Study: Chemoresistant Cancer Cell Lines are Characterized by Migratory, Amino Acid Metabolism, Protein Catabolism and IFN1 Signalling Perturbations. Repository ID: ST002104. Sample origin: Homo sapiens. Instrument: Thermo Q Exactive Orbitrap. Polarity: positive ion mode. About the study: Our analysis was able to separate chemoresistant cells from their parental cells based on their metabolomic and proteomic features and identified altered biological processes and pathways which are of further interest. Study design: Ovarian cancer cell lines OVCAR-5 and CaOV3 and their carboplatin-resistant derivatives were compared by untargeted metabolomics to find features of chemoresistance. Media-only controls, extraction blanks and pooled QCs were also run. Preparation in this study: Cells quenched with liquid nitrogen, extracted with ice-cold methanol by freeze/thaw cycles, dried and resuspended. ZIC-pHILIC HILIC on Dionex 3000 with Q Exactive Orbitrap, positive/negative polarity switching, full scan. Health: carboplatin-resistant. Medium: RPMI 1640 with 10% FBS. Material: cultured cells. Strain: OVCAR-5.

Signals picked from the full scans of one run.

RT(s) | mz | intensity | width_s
7 | 331.2542 | 5.8e5 | 14
9 | 145.0070 | 2.0e6 | 6
12 | 146.9998 | 2.3e6 | 6
12 | 146.9625 | 1.5e6 | 9
12 | 233.9537 | 9.9e5 | 7
12 | 235.9373 | 8.3e5 | 17
13 | 256.0587 | 6.6e5 | 27
13 | 168.0686 | 5.7e5 | 12
17 | 227.1874 | 5.9e5 | 12
18 | 144.9630 | 1.9e6 | 8
18 | 424.7417 | 7.5e5 | 20
19 | 235.9320 | 5.5e5 | 17
20 | 145.0063 | 2.0e6 | 7
21 | 145.0291 | 1.4e6 | 49
23 | 331.2528 | 5.5e5 | 5
29 | 599.4013 | 6.4e5 | 16
32 | 144.9568 | 9.4e5 | 8
33 | 235.9374 | 7.5e5 | 6
35 | 144.9630 | 3.5e6 | 7
35 | 146.9622 | 1.6e6 | 4
35 | 146.9961 | 1.5e6 | 81
35 | 147.0032 | 1.4e6 | 9
36 | 331.2536 | 6.4e5 | 12
39 | 144.9592 | 2.0e6 | 11
39 | 235.9220 | 1.1e6 | 9
39 | 145.0440 | 5.9e5 | 26
39 | 239.1387 | 5.5e5 | 36
39 | 279.1588 | 5.5e5 | 20
41 | 351.7515 | 7.3e5 | 26
42 | 145.0018 | 3.0e6 | 5
42 | 147.0007 | 1.5e6 | 9
42 | 147.0279 | 7.6e5 | 177
42 | 144.1055 | 7.4e5 | 15
42 | 145.8673 | 6.8e5 | 9
44 | 145.0063 | 2.0e6 | 5
47 | 246.8762 | 1.3e6 | 5
47 | 501.7155 | 6.3e5 | 18
47 | 702.4965 | 5.8e5 | 15
48 | 144.9665 | 1.6e6 | 10
49 | 233.9389 | 9.2e5 | 40
